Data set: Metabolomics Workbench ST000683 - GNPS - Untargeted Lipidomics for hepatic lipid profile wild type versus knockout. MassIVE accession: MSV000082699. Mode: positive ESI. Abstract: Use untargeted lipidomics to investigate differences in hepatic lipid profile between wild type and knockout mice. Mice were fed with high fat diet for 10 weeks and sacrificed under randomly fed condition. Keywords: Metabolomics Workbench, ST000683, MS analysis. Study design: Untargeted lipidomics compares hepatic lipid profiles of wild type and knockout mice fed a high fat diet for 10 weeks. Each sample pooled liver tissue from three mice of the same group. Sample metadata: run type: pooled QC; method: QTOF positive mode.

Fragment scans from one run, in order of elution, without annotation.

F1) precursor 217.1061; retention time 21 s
74.931  0.35, 98.974  1.00, 115.954  0.26, 129.069  0.07, 134.985  0.12, 139.999  0.12, 155.067  0.18, 157.014  0.35, 158.010  0.51, 173.077  0.19, 176.013  0.14, 199.110  0.15, 200.090  0.15, 200.135  0.10

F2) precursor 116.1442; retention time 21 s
58.067  0.02, 68.049  0.01, 70.066  0.25, 72.085  0.01, 74.098  0.25, 88.078  0.01, 116.142  1.00

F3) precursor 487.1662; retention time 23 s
112.896  0.62, 114.892  0.45, 166.949  1.00, 201.931  0.33, 222.989  0.41, 306.735  0.90, 306.913  0.34, 307.035  0.42, 322.882  0.46, 330.969  0.42, 344.998  0.90, 404.959  0.40, 426.999  0.52, 487.165  0.85

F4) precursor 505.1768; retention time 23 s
112.897  0.40, 114.892  0.10, 136.941  0.25, 166.949  0.30, 201.930  0.26, 210.872  0.18, 234.917  0.44, 296.070  0.18, 308.850  1.00, 324.885  0.19, 332.891  0.27, 346.917  0.12, 406.830  0.28, 469.714  0.15

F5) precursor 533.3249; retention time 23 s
112.895  0.04, 156.042  0.05, 201.934  0.05, 270.826  0.07, 294.868  0.06, 319.242  0.04, 337.252  0.18, 355.263  0.06, 462.268  0.68, 473.002  0.06, 480.277  0.62, 498.289  0.28, 516.296  0.52, 533.332  1.00

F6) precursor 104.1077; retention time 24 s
58.067  0.29, 59.075  0.03, 60.083  0.38, 104.106  1.00

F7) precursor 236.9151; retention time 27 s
136.940  0.54, 138.939  1.00, 236.916  0.41

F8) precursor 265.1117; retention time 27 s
81.046  0.07, 122.072  1.00, 126.038  0.03, 136.942  0.08, 144.047  0.37, 149.024  0.12, 166.951  0.75, 265.115  0.72

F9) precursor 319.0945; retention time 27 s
94.931  0.01, 122.924  0.02, 136.940  0.22, 138.938  0.32, 168.948  0.02, 218.944  0.07, 220.905  0.03, 220.942  0.19, 234.917  0.04, 236.915  0.08, 258.981  0.03, 319.097  1.00

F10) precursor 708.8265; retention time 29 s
234.914  0.30, 316.915  0.24, 323.143  0.32, 332.889  0.24, 425.133  1.00, 425.160  0.27, 426.147  0.23, 453.173  0.79, 512.859  0.27, 610.839  0.49, 610.898  0.23, 648.806  0.24, 649.209  0.24, 708.830  0.62

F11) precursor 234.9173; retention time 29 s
136.940  1.00, 234.915  0.26

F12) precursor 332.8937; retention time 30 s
136.940  0.90, 234.916  1.00, 235.059  0.04, 315.200  0.03, 332.892  0.41

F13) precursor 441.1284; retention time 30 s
142.084  0.59, 239.155  0.41, 245.113  0.21, 277.090  0.88, 321.100  0.47, 343.125  0.61, 343.166  0.67, 359.112  1.00, 381.024  0.39, 424.337  0.95

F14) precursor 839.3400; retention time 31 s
425.136  0.54, 453.167  1.00, 839.339  0.16

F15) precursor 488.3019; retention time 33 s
74.098  0.14, 101.109  0.03, 102.128  0.12, 119.087  0.01, 135.082  0.01, 415.209  0.03, 453.239  0.01, 486.760  0.01, 488.298  1.00

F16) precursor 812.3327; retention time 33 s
425.135  1.00, 426.139  0.95, 627.532  0.03

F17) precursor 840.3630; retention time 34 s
425.136  0.31, 426.139  0.28, 453.167  0.93, 454.171  1.00

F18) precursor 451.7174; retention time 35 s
123.122  0.18, 354.082  1.00, 417.287  0.65

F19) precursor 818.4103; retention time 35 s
119.085  0.09, 281.139  0.05, 387.180  0.28, 404.206  0.19, 415.211  1.00, 432.238  0.57, 818.409  0.32

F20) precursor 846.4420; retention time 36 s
119.086  0.13, 135.080  0.05, 281.138  0.12, 295.117  0.04, 397.201  0.04, 415.210  1.00, 432.237  0.55, 846.440  0.21

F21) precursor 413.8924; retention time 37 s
102.127  0.45, 119.084  0.60, 120.089  0.46, 263.085  0.36, 263.124  0.36, 267.125  0.99, 285.122  0.47, 285.139  0.56, 341.191  0.77, 379.255  0.42, 397.184  0.67, 397.206  1.00, 397.247  0.67, 397.294  0.44

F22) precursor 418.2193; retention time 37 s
119.085  0.44, 120.089  0.42, 121.092  0.14, 135.083  0.04, 136.081  0.03, 137.083  0.03, 383.213  0.03, 383.272  0.06, 383.324  0.05, 400.196  0.02, 401.189  0.03, 401.210  0.04, 401.244  0.05, 418.220  1.00

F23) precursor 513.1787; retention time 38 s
99.093  0.04, 124.991  0.03, 185.014  0.03, 233.051  0.02, 259.063  0.04, 277.077  0.02, 289.078  0.01, 319.084  0.02, 379.106  0.04, 415.207  0.01, 453.158  0.29, 455.174  0.02, 513.178  1.00

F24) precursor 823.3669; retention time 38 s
409.161  0.22, 437.195  1.00, 453.169  0.04, 823.372  0.38

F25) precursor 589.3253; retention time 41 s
175.119  1.00, 589.322  0.41

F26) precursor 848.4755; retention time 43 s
119.086  0.14, 120.089  0.05, 135.080  0.04, 281.138  0.06, 282.141  0.05, 415.211  0.70, 416.214  1.00, 417.217  0.68, 432.237  0.36, 433.240  0.53, 434.243  0.37

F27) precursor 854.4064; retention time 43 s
437.191  0.52, 438.195  1.00, 439.199  0.99, 440.201  0.52, 854.404  0.97

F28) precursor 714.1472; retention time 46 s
610.143  0.22, 654.129  1.00, 672.146  0.06, 714.149  0.74

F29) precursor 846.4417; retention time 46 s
119.086  0.11, 135.081  0.03, 281.139  0.09, 415.211  1.00, 432.238  0.39, 846.442  0.17

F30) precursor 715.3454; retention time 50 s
301.142  0.04, 437.194  1.00, 611.147  0.09, 654.134  0.03, 655.133  0.46, 673.149  0.03, 715.348  0.11

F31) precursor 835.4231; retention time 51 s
421.219  1.00, 437.193  0.25, 835.420  0.64

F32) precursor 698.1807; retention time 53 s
521.139  0.12, 594.168  0.19, 638.158  1.00, 656.169  0.06, 698.178  0.52

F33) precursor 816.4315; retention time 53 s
119.086  0.08, 133.064  0.11, 251.128  0.48, 281.139  0.09, 385.201  0.44, 397.207  0.03, 402.224  0.37, 415.211  1.00, 432.237  0.33, 438.188  0.05, 616.172  0.05, 756.272  0.04, 816.429  0.46

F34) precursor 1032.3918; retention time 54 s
616.176  0.43, 617.178  1.00, 618.182  0.85, 1032.377  0.92

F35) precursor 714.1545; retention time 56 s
610.139  0.24, 654.130  1.00, 672.140  0.08, 714.150  0.78

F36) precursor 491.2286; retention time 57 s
59.062  0.12, 230.246  0.01, 351.143  0.01, 387.204  0.02, 409.161  0.01, 409.185  0.01, 431.165  0.01, 432.239  0.01, 456.260  0.01, 456.331  0.01, 473.285  0.02, 474.294  0.01, 491.232  1.00

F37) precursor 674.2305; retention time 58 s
614.179  1.00, 616.174  0.46, 674.224  0.18

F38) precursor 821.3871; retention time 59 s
407.181  1.00, 423.151  0.04, 437.193  0.95, 438.200  0.03, 453.168  0.14, 479.239  0.08, 616.177  0.04, 617.187  0.07, 821.388  0.66

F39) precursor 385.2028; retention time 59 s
59.064  0.03, 105.070  0.05, 119.080  0.03, 133.065  1.00, 235.132  0.05, 251.126  0.42, 303.150  0.04, 367.189  0.08, 368.281  0.05, 385.205  0.13

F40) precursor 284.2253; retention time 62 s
57.073  0.08, 85.066  0.10, 91.057  0.05, 95.086  0.04, 98.984  0.07, 105.071  0.06, 107.085  0.26, 133.104  0.06, 189.162  0.17, 207.174  1.00, 235.169  0.71, 242.156  0.06, 267.196  0.62, 284.224  0.37

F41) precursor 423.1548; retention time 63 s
59.062  0.04, 145.104  0.03, 233.010  0.04, 271.142  0.02, 289.152  0.02, 340.190  0.03, 349.114  0.02, 350.108  0.03, 362.965  0.02, 363.150  0.02, 405.173  0.02, 406.138  0.03, 406.171  0.03, 423.155  1.00

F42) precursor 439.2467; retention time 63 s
59.062  0.07, 91.051  0.08, 119.086  1.00, 127.100  0.09, 133.065  0.27, 261.112  0.82, 263.124  0.08, 305.170  0.15, 338.302  0.06, 379.045  0.05, 379.157  0.07, 403.339  0.07, 422.324  0.09, 439.250  0.92

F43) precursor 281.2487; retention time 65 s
57.072  0.03, 121.030  0.04, 122.033  0.03, 123.032  0.03, 149.023  0.57, 150.026  0.89, 151.028  1.00, 206.091  0.09, 207.089  0.10, 207.101  0.03, 239.151  0.07, 245.226  0.03, 263.236  0.05, 281.246  0.18

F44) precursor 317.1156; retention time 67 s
71.085  0.02, 83.086  0.02, 123.112  0.02, 141.123  0.02, 196.951  0.02, 236.248  0.02, 246.231  0.08, 256.267  0.03, 256.964  0.11, 264.238  0.10, 281.265  0.03, 282.251  0.63, 300.261  0.31, 317.114  1.00

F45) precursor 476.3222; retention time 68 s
141.017  0.07, 184.069  0.04, 194.068  0.17, 263.235  0.03, 265.244  0.03, 300.284  0.13, 308.118  0.04, 335.258  0.30, 418.194  0.03, 441.314  0.03, 458.277  0.07, 459.208  0.03, 459.250  0.04, 476.315  1.00

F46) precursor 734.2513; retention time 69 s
616.176  1.00, 674.228  0.22, 734.248  0.11

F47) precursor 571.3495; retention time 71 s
125.000  0.01, 184.072  0.19, 185.076  0.11, 186.078  0.09, 187.081  0.02, 553.340  0.04, 569.524  0.01, 571.345  1.00

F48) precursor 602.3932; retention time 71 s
184.073  0.33, 526.328  0.03, 544.338  1.00, 602.391  0.16

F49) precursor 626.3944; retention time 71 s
184.072  0.29, 550.328  0.03, 568.339  1.00, 626.391  0.19

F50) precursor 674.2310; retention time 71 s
557.165  0.03, 614.180  0.64, 616.175  1.00, 674.225  0.33

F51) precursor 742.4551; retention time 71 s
184.073  0.25, 568.339  1.00, 742.451  0.91

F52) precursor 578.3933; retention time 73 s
184.073  0.35, 502.329  0.04, 520.339  1.00, 578.387  0.20

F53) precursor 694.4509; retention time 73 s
184.073  0.28, 502.332  0.03, 520.338  0.84, 568.335  0.12, 579.535  0.09, 694.451  1.00

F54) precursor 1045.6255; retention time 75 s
184.074  0.11, 520.341  0.46, 544.341  1.00, 568.344  0.03, 1045.630  0.88

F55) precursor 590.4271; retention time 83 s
133.086  0.03, 146.982  0.02, 165.093  0.01, 177.112  0.02, 247.204  0.02, 291.231  0.06, 335.265  0.02, 385.272  0.03, 407.258  0.06, 447.260  0.03, 530.126  0.02, 531.248  0.31, 573.395  0.23, 590.422  1.00

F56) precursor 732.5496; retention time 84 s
89.060  0.01, 133.085  0.02, 177.111  0.02, 221.134  0.01, 309.190  0.01, 547.329  0.12, 614.179  0.16, 615.166  0.01, 616.179  0.02, 672.233  0.03, 715.511  0.02, 732.545  1.00

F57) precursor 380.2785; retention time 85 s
102.129  1.00, 149.021  0.03, 195.126  0.05, 205.084  0.06, 251.041  0.10, 251.093  0.03, 279.162  0.07, 297.184  0.05, 363.308  0.10, 380.276  0.07

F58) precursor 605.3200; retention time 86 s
59.063  0.04, 184.074  0.27, 185.076  0.05, 529.340  0.03, 546.356  0.14, 547.358  1.00, 605.319  0.96

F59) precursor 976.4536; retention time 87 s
616.175  1.00, 674.229  0.35, 976.452  0.23

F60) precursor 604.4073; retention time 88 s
184.073  0.29, 546.356  1.00, 604.409  0.21
